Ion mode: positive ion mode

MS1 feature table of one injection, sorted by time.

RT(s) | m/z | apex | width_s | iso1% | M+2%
796 | 111.457 | 4.1e0 | 4 | - | -
796 | 506.267 | 4.1e0 | 6 | - | -
797 | 158.965 | 3.4e1 | 8 | - | -
797 | 182.965 | 3.9e1 | 3 | - | -
797 | 158.005 | 1.2e1 | 3 | - | -
797 | 102.128 | 7.4e0 | 8 | - | -
797 | 149.964 | 7.3e0 | 3 | - | -
798 | 156.993 | 1.5e1 | 3 | - | -
798 | 101.511 | 1.2e1 | 6 | - | -
798 | 183.974 | 6.1e0 | 5 | - | -
798 | 290.609 | 9.2e0 | 5 | - | -
799 | 284.911 | 1.4e1 | 6 | - | -
799 | 112.968 | 1.2e1 | 5 | - | -
799 | 166.984 | 7.9e0 | 4 | - | -
799 | 539.193 | 2.2e1 | 5 | - | -
799 | 505.256 | 2.0e1 | 15 | - | -
799 | 270.101 | 1.2e1 | 3 | - | -
799 | 144.983 | 7.1e0 | 3 | - | -
799 | 100.953 | 5.6e0 | 3 | - | -
800 | 465.266 | 3.5e1 | 7 | - | -
800 | 144.978 | 1.2e1 | 8 | - | -
800 | 149.023 | 1.0e1 | 6 | - | -
800 | 142.995 | 1.9e1 | 8 | - | -
800 | 178.989 | 1.1e1 | 8 | - | -
800 | 282.910 | 9.1e0 | 4 | - | -
801 | 165.989 | 2.4e1 | 17 | - | -
801 | 126.962 | 5.1e0 | 6 | - | -
801 | 101.072 | 1.8e1 | 8 | - | -
801 | 100.010 | 1.6e1 | 10 | - | -
801 | 114.018 | 1.1e1 | 5 | - | -
801 | 578.181 | 7.1e0 | 5 | - | -
801 | 102.033 | 4.1e0 | 3 | - | -
802 | 154.965 | 2.0e1 | 4 | - | -
803 | 137.966 | 1.1e1 | 7 | - | -
803 | 506.259 | 6.1e0 | 4 | - | -
803 | 102.507 | 5.1e0 | 4 | - | -
803 | 258.901 | 9.1e0 | 3 | - | -
803 | 109.517 | 5.1e0 | 7 | - | -
804 | 539.183 | 1.5e1 | 3 | - | -
804 | 111.981 | 9.5e0 | 3 | - | -
804 | 101.504 | 8.5e0 | 6 | - | -
804 | 100.955 | 8.1e0 | 4 | - | -
805 | 465.257 | 3.5e1 | 9 | - | -
805 | 290.612 | 1.1e1 | 5 | - | -
805 | 125.969 | 9.3e0 | 13 | - | -
805 | 243.883 | 3.2e1 | 10 | - | -
806 | 101.069 | 1.5e1 | 11 | - | -
806 | 178.990 | 1.0e1 | 6 | - | -
806 | 101.965 | 6.1e0 | 4 | - | -
806 | 108.019 | 5.1e0 | 4 | - | -
807 | 302.973 | 1.3e1 | 4 | - | -
807 | 110.972 | 6.5e0 | 4 | - | -
807 | 284.915 | 1.5e1 | 6 | - | -
807 | 312.259 | 1.5e1 | 3 | - | -
807 | 110.517 | 5.1e0 | 4 | - | -
807 | 244.890 | 4.1e0 | 6 | - | -
808 | 182.964 | 3.8e1 | 6 | - | -
808 | 156.992 | 1.2e1 | 5 | - | -
808 | 224.996 | 9.1e0 | 5 | - | -
808 | 482.419 | 6.1e0 | 4 | - | -
808 | 142.991 | 1.6e1 | 6 | - | -
808 | 117.962 | 1.0e1 | 6 | - | -
809 | 113.016 | 3.4e1 | 25 | - | -
809 | 256.922 | 1.4e1 | 3 | - | -
810 | 158.965 | 3.9e1 | 14 | - | -
811 | 243.889 | 4.1e1 | 7 | - | -
811 | 113.961 | 2.0e1 | 2 | - | -
811 | 466.279 | 8.1e0 | 3 | - | -
811 | 160.978 | 7.8e0 | 6 | - | -
811 | 125.966 | 9.1e0 | 5 | - | -
811 | 291.892 | 7.1e0 | 4 | - | -
812 | 115.965 | 2.6e1 | 15 | - | -
812 | 363.807 | 4.1e0 | 5 | - | -
812 | 112.792 | 4.1e0 | 5 | - | -
812 | 147.963 | 3.0e0 | 3 | - | -
812 | 115.968 | 2.7e1 | 11 | - | -
813 | 141.960 | 3.0e1 | 3 | - | -
813 | 284.907 | 1.7e1 | 4 | - | -
813 | 140.998 | 3.3e1 | 3 | - | -
813 | 112.962 | 8.4e0 | 5 | - | -
813 | 149.030 | 6.1e0 | 5 | - | -
814 | 145.955 | 2.5e1 | 20 | - | -
814 | 114.008 | 8.1e0 | 3 | - | -
814 | 241.887 | 2.8e1 | 10 | - | -
814 | 128.948 | 7.5e0 | 4 | - | -
814 | 658.503 | 4.2e0 | 4 | - | -
815 | 112.517 | 3.6e1 | 28 | - | -
815 | 113.967 | 2.3e1 | 4 | - | -
815 | 165.986 | 1.8e1 | 5 | - | -
815 | 195.983 | 6.1e0 | 5 | - | -
815 | 140.995 | 3.5e1 | 3 | - | -
815 | 154.968 | 2.6e1 | 6 | - | -
815 | 102.124 | 7.1e0 | 4 | - | -
816 | 482.399 | 6.4e0 | 4 | - | -
816 | 113.510 | 5.7e0 | 4 | - | -
817 | 144.982 | 1.6e1 | 7 | - | -
818 | 141.983 | 4.0e1 | 6 | - | -
818 | 447.260 | 2.0e1 | 6 | - | -
818 | 142.993 | 2.3e1 | 13 | - | -
818 | 111.978 | 5.4e0 | 6 | - | -
819 | 284.923 | 1.8e1 | 3 | - | -
819 | 791.604 | 5.1e0 | 5 | - | -
819 | 131.530 | 4.5e0 | 3 | - | -
819 | 223.995 | 3.2e1 | 4 | - | -
819 | 241.885 | 2.8e1 | 6 | - | -
819 | 117.961 | 1.2e1 | 6 | - | -
819 | 100.964 | 5.1e0 | 4 | - | -
820 | 186.980 | 4.1e1 | 5 | - | -
820 | 203.000 | 4.1e0 | 6 | - | -
820 | 138.971 | 1.6e1 | 6 | - | -
820 | 286.908 | 1.0e1 | 4 | - | -
820 | 185.997 | 7.6e0 | 4 | - | -
820 | 399.310 | 7.4e0 | 6 | - | -
821 | 182.968 | 4.4e1 | 7 | - | -
821 | 140.998 | 3.8e1 | 7 | - | -
821 | 101.073 | 1.7e1 | 17 | - | -
821 | 111.971 | 9.8e0 | 4 | - | -
821 | 100.014 | 2.1e1 | 17 | - | -
822 | 101.007 | 9.9e0 | 7 | - | -
822 | 260.913 | 5.1e0 | 5 | - | -
823 | 447.251 | 2.5e1 | 8 | - | -
823 | 114.017 | 1.1e1 | 8 | - | -
823 | 391.810 | 4.1e0 | 4 | - | -
824 | 141.961 | 4.1e1 | 5 | - | -
824 | 113.524 | 7.1e0 | 6 | - | -
824 | 290.614 | 6.1e0 | 4 | - | -
824 | 140.994 | 3.7e1 | 7 | - | -
825 | 243.892 | 3.7e1 | 4 | - | -
826 | 100.010 | 1.8e1 | 20 | - | -
826 | 438.385 | 8.1e0 | 7 | - | -
827 | 112.516 | 3.4e1 | 12 | - | -
827 | 483.278 | 1.0e1 | 4 | - | -
827 | 241.887 | 3.2e1 | 4 | - | -
827 | 747.535 | 4.1e0 | 5 | - | -
828 | 112.085 | 5.1e0 | 6 | - | -
828 | 186.979 | 3.4e1 | 6 | - | -
828 | 354.937 | 5.1e0 | 7 | - | -
829 | 113.018 | 3.8e1 | 6 | - | -
829 | 113.965 | 2.5e1 | 14 | - | -
830 | 182.964 | 4.3e1 | 10 | - | -
830 | 147.953 | 6.1e0 | 5 | - | -
830 | 538.532 | 4.1e0 | 5 | - | -
830 | 113.014 | 2.8e1 | 3 | - | -
830 | 241.881 | 2.5e1 | 6 | - | -
830 | 158.961 | 2.4e1 | 8 | - | -
830 | 101.507 | 1.4e1 | 7 | - | -
830 | 137.966 | 9.1e0 | 6 | - | -
831 | 145.959 | 2.6e1 | 13 | - | -
831 | 142.988 | 1.9e1 | 3 | - | -
831 | 100.955 | 7.1e0 | 8 | - | -
831 | 158.002 | 5.1e0 | 6 | - | -
831 | 110.020 | 2.4e1 | 11 | - | -
831 | 293.883 | 7.1e0 | 7 | - | -
832 | 102.127 | 4.1e0 | 3 | - | -
832 | 111.915 | 3.7e0 | 5 | - | -
832 | 284.915 | 2.3e1 | 6 | - | -
832 | 101.011 | 9.1e0 | 8 | - | -
832 | 639.183 | 9.1e0 | 6 | - | -
833 | 158.964 | 2.4e1 | 6 | - | -
833 | 125.971 | 1.0e1 | 4 | - | -
833 | 117.961 | 1.5e1 | 10 | - | -
833 | 114.013 | 9.1e0 | 12 | - | -
833 | 399.318 | 8.1e0 | 4 | - | -
833 | 760.569 | 6.1e0 | 3 | - | -
834 | 702.531 | 1.0e1 | 3 | - | -
834 | 140.958 | 1.9e1 | 4 | - | -
834 | 109.521 | 5.1e0 | 7 | - | -
835 | 110.017 | 2.5e1 | 4 | - | -
835 | 161.975 | 8.1e0 | 4 | - | -
835 | 752.510 | 6.1e0 | 4 | - | -
835 | 306.898 | 5.1e0 | 5 | - | -
835 | 113.057 | 4.1e0 | 5 | - | -
835 | 639.183 | 9.1e0 | 6 | - | -
836 | 186.984 | 3.5e1 | 4 | - | -
836 | 614.483 | 1.1e1 | 4 | - | -
836 | 100.958 | 8.1e0 | 6 | - | -
836 | 394.345 | 5.1e0 | 5 | - | -
836 | 163.978 | 4.1e0 | 4 | - | -
836 | 149.989 | 4.1e0 | 5 | - | -
836 | 619.431 | 5.1e0 | 4 | - | -
837 | 245.883 | 2.5e1 | 8 | - | -
837 | 570.444 | 1.7e1 | 3 | - | -
837 | 487.366 | 1.2e1 | 5 | - | -
837 | 156.989 | 1.0e1 | 5 | - | -
838 | 110.020 | 3.3e1 | 5 | - | -
838 | 185.990 | 1.3e1 | 4 | - | -
838 | 746.570 | 1.1e1 | 10 | - | -
838 | 244.876 | 1.0e1 | 7 | - | -
839 | 140.997 | 4.2e1 | 21 | - | -
839 | 223.992 | 3.5e1 | 8 | - | -
839 | 795.553 | 1.0e1 | 8 | - | -
839 | 124.960 | 5.1e0 | 7 | - | -
840 | 286.910 | 1.4e1 | 6 | - | -
840 | 790.603 | 8.1e0 | 4 | - | -
840 | 159.974 | 5.4e0 | 4 | - | -
840 | 182.201 | 5.1e0 | 5 | - | -
840 | 658.503 | 1.2e1 | 4 | - | -
841 | 186.981 | 3.8e1 | 5 | - | -
841 | 188.977 | 7.1e0 | 4 | - | -
841 | 494.171 | 2.6e1 | 3 | - | -
842 | 100.013 | 2.1e1 | 10 | - | -
842 | 115.965 | 2.7e1 | 27 | - | -
842 | 508.189 | 2.5e1 | 6 | - | -
842 | 110.518 | 8.0e0 | 6 | - | -
842 | 224.995 | 7.1e0 | 4 | - | -
843 | 447.125 | 2.4e1 | 7 | - | -
844 | 371.106 | 3.1e1 | 3 | - | -
844 | 158.967 | 2.5e1 | 4 | - | -
844 | 101.073 | 2.1e1 | 8 | - | -
844 | 154.973 | 1.7e1 | 6 | - | -
844 | 102.132 | 8.1e0 | 4 | - | -
844 | 100.011 | 2.2e1 | 17 | - | -
844 | 144.988 | 1.7e1 | 6 | - | -
844 | 707.491 | 1.0e1 | 5 | - | -
844 | 128.955 | 7.1e0 | 2 | - | -
844 | 102.511 | 5.1e0 | 3 | - | -
845 | 487.353 | 1.1e1 | 7 | - | -
845 | 215.900 | 6.1e0 | 3 | - | -
845 | 486.116 | 2.6e1 | 6 | - | -
845 | 463.132 | 2.2e1 | 7 | - | -
845 | 313.889 | 1.3e1 | 2 | - | -
845 | 112.405 | 6.1e0 | 5 | - | -
846 | 223.988 | 4.4e1 | 20 | - | -
846 | 113.015 | 3.3e1 | 35 | - | -
846 | 110.018 | 2.7e1 | 35 | - | -
846 | 113.966 | 2.4e1 | 8 | - | -
846 | 114.014 | 1.4e1 | 11 | - | -
846 | 282.908 | 1.1e1 | 3 | - | -
846 | 117.960 | 1.0e1 | 7 | - | -
847 | 101.011 | 9.0e0 | 4 | - | -
847 | 183.963 | 8.2e0 | 6 | - | -
847 | 790.586 | 8.1e0 | 6 | - | -
847 | 371.102 | 2.6e1 | 4 | - | -
847 | 165.984 | 1.9e1 | 8 | - | -
847 | 539.183 | 1.7e1 | 8 | - | -
847 | 137.968 | 1.1e1 | 3 | - | -
847 | 163.988 | 6.1e0 | 5 | - | -
847 | 254.930 | 5.1e0 | 7 | - | -
848 | 115.964 | 2.8e1 | 6 | - | -
848 | 446.123 | 2.0e1 | 6 | - | -
848 | 448.254 | 1.8e1 | 3 | - | -
848 | 399.312 | 1.0e1 | 5 | - | -
848 | 312.276 | 4.1e0 | 6 | - | -
849 | 592.588 | 8.1e0 | 3 | - | -
849 | 270.096 | 1.9e1 | 7 | - | -
850 | 505.267 | 1.7e1 | 5 | - | -
850 | 186.982 | 3.6e1 | 2 | - | -
850 | 541.175 | 1.1e1 | 6 | - | -
851 | 286.906 | 1.5e1 | 5 | - | -
851 | 147.949 | 7.1e0 | 6 | - | -
851 | 241.883 | 2.2e1 | 7 | - | -
851 | 156.996 | 1.3e1 | 6 | - | -
851 | 271.094 | 1.1e1 | 6 | - | -
851 | 140.469 | 7.1e0 | 4 | - | -
853 | 284.912 | 3.0e1 | 4 | - | -
853 | 466.260 | 2.1e1 | 6 | - | -
853 | 101.964 | 1.0e1 | 4 | - | -
853 | 110.519 | 6.1e0 | 5 | - | -
853 | 112.968 | 7.1e0 | 4 | - | -
854 | 160.983 | 7.1e0 | 8 | - | -
855 | 158.969 | 2.3e1 | 7 | - | -
855 | 101.009 | 1.5e1 | 12 | - | -
855 | 137.961 | 6.2e0 | 4 | - | -
856 | 245.881 | 2.1e1 | 5 | - | -
856 | 142.993 | 2.0e1 | 6 | - | -
856 | 244.883 | 9.1e0 | 3 | - | -
856 | 112.607 | 3.0e0 | 3 | - | -
856 | 101.504 | 1.5e1 | 3 | - | -
856 | 466.429 | 1.2e1 | 5 | - | -
857 | 286.912 | 1.8e1 | 6 | - | -
857 | 526.424 | 1.6e1 | 3 | - | -
857 | 178.996 | 8.7e0 | 4 | - | -
857 | 224.990 | 8.1e0 | 5 | - | -
857 | 550.526 | 6.8e0 | 5 | - | -
857 | 746.566 | 6.1e0 | 6 | - | -
858 | 539.196 | 2.8e1 | 2 | - | -
858 | 165.983 | 1.5e1 | 3 | - | -
859 | 113.017 | 2.5e1 | 4 | - | -
859 | 115.966 | 2.0e1 | 4 | - | -
859 | 102.128 | 1.2e1 | 5 | - | -
859 | 576.544 | 6.1e0 | 4 | - | -
860 | 314.281 | 5.1e0 | 5 | - | -
861 | 167.993 | 7.1e0 | 3 | - | -
862 | 144.984 | 1.6e1 | 9 | - | -
862 | 113.967 | 1.6e1 | 3 | - | -
862 | 114.016 | 1.2e1 | 4 | - | -
862 | 224.994 | 1.1e1 | 9 | - | -
862 | 313.909 | 9.1e0 | 5 | - | -
862 | 540.163 | 4.1e0 | 5 | - | -
863 | 100.013 | 2.6e1 | 8 | - | -
863 | 117.960 | 9.2e0 | 7 | - | -
863 | 223.992 | 3.0e1 | 6 | - | -
863 | 494.464 | 8.1e0 | 4 | - | -
864 | 142.990 | 2.2e1 | 6 | - | -
864 | 165.989 | 2.0e1 | 8 | - | -
864 | 149.025 | 1.2e1 | 5 | - | -
864 | 100.958 | 9.1e0 | 6 | - | -
864 | 526.424 | 1.4e1 | 5 | - | -
864 | 531.375 | 1.1e1 | 6 | - | -
865 | 186.983 | 4.1e1 | 9 | - | -
865 | 313.281 | 3.4e1 | 5 | - | -
865 | 241.885 | 2.6e1 | 7 | - | -
865 | 156.987 | 1.6e1 | 9 | - | -
865 | 101.509 | 1.4e1 | 9 | - | -
865 | 284.910 | 2.7e1 | 5 | - | -
865 | 443.338 | 1.3e1 | 4 | - | -
865 | 125.964 | 7.1e0 | 6 | - | -
866 | 604.590 | 7.5e0 | 5 | - | -
866 | 640.138 | 4.1e0 | 3 | - | -
867 | 138.979 | 1.7e1 | 3 | - | -
867 | 505.257 | 1.7e1 | 6 | - | -
867 | 506.488 | 7.1e0 | 5 | - | -
867 | 543.186 | 7.1e0 | 5 | - | -
868 | 448.248 | 2.3e1 | 3 | - | -
868 | 313.274 | 4.1e1 | 10 | - | -
868 | 101.507 | 1.1e1 | 5 | - | -
868 | 178.998 | 8.1e0 | 5 | - | -
868 | 548.519 | 6.1e0 | 5 | - | -
868 | 707.497 | 6.1e0 | 3 | - | -
868 | 101.964 | 5.1e0 | 5 | - | -
869 | 102.506 | 5.8e0 | 6 | - | -
869 | 391.830 | 4.1e0 | 3 | - | -
869 | 245.881 | 2.4e1 | 7 | - | -
869 | 258.903 | 7.7e0 | 4 | - | -
869 | 524.509 | 6.1e0 | 3 | - | -
870 | 449.272 | 6.1e0 | 4 | - | -
870 | 508.495 | 8.1e0 | 7 | - | -
870 | 509.477 | 6.1e0 | 4 | - | -
871 | 576.564 | 9.1e0 | 6 | - | -
871 | 100.955 | 7.1e0 | 3 | - | -
871 | 492.449 | 1.2e1 | 7 | - | -
871 | 620.599 | 6.1e0 | 5 | - | -
872 | 145.954 | 2.4e1 | 5 | - | -
872 | 113.962 | 1.5e1 | 12 | - | -
872 | 245.879 | 3.0e1 | 4 | - | -
872 | 541.200 | 1.9e1 | 5 | - | -
872 | 494.465 | 1.0e1 | 5 | - | -
873 | 284.916 | 3.2e1 | 6 | - | -
873 | 154.970 | 7.9e0 | 4 | - | -
873 | 137.966 | 1.0e1 | 4 | - | -
873 | 114.070 | 5.1e0 | 5 | - | -
873 | 289.898 | 4.1e0 | 4 | - | -
874 | 487.379 | 8.1e0 | 2 | - | -
874 | 117.956 | 6.1e0 | 4 | - | -
874 | 518.476 | 6.1e0 | 5 | - | -
874 | 188.987 | 6.0e0 | 6 | - | -
874 | 101.973 | 4.5e0 | 4 | - | -
874 | 101.508 | 1.4e1 | 3 | - | -
875 | 179.993 | 4.1e0 | 4 | - | -
876 | 313.898 | 1.0e1 | 5 | - | -
876 | 125.968 | 8.1e0 | 7 | - | -
876 | 537.190 | 5.1e0 | 5 | - | -
876 | 223.991 | 3.6e1 | 7 | - | -
876 | 496.508 | 7.1e0 | 4 | - | -
876 | 618.599 | 7.1e0 | 3 | - | -
876 | 478.442 | 6.1e0 | 4 | - | -
877 | 448.243 | 1.4e1 | 5 | - | -
877 | 147.946 | 6.1e0 | 5 | - | -
877 | 541.205 | 1.9e1 | 5 | - | -
877 | 286.906 | 1.5e1 | 5 | - | -
877 | 112.430 | 4.1e0 | 5 | - | -
878 | 101.072 | 2.6e1 | 17 | - | -
878 | 113.968 | 1.3e1 | 4 | - | -
878 | 494.482 | 1.0e1 | 4 | - | -
878 | 241.889 | 2.8e1 | 9 | - | -
878 | 313.911 | 1.3e1 | 6 | - | -
879 | 443.342 | 9.1e0 | 8 | - | -
879 | 145.959 | 2.7e1 | 19 | - | -
879 | 302.978 | 1.2e1 | 3 | - | -
879 | 564.553 | 7.1e0 | 4 | - | -
880 | 506.458 | 8.1e0 | 6 | - | -
880 | 240.886 | 4.1e0 | 3 | - | -
880 | 630.630 | 4.1e0 | 4 | - | -
880 | 102.126 | 1.4e1 | 4 | - | -
881 | 722.379 | 4.1e0 | 3 | - | -
881 | 522.493 | 1.0e1 | 5 | - | -
881 | 111.776 | 4.1e0 | 4 | - | -
882 | 223.989 | 3.7e1 | 4 | - | -
882 | 607.609 | 6.1e0 | 4 | - | -
882 | 543.221 | 6.1e0 | 8 | - | -
882 | 102.090 | 4.1e0 | 5 | - | -
882 | 145.955 | 2.4e1 | 6 | - | -
882 | 154.975 | 1.5e1 | 4 | - | -
882 | 508.490 | 1.2e1 | 7 | - | -
882 | 524.519 | 9.1e0 | 5 | - | -
882 | 650.645 | 5.1e0 | 5 | - | -
882 | 570.468 | 5.1e0 | 6 | - | -
882 | 551.533 | 5.1e0 | 3 | - | -
883 | 142.989 | 2.2e1 | 10 | - | -
883 | 270.097 | 1.6e1 | 7 | - | -
883 | 158.974 | 1.2e1 | 4 | - | -
883 | 526.414 | 8.1e0 | 5 | - | -
883 | 102.506 | 6.1e0 | 2 | - | -
883 | 245.881 | 2.7e1 | 4 | - | -
883 | 144.986 | 2.2e1 | 3 | - | -
883 | 639.148 | 1.1e1 | 3 | - | -
883 | 100.959 | 7.9e0 | 5 | - | -
883 | 676.688 | 6.1e0 | 5 | - | -
884 | 494.810 | 1.8e1 | 5 | - | -
884 | 590.558 | 1.1e1 | 5 | - | -
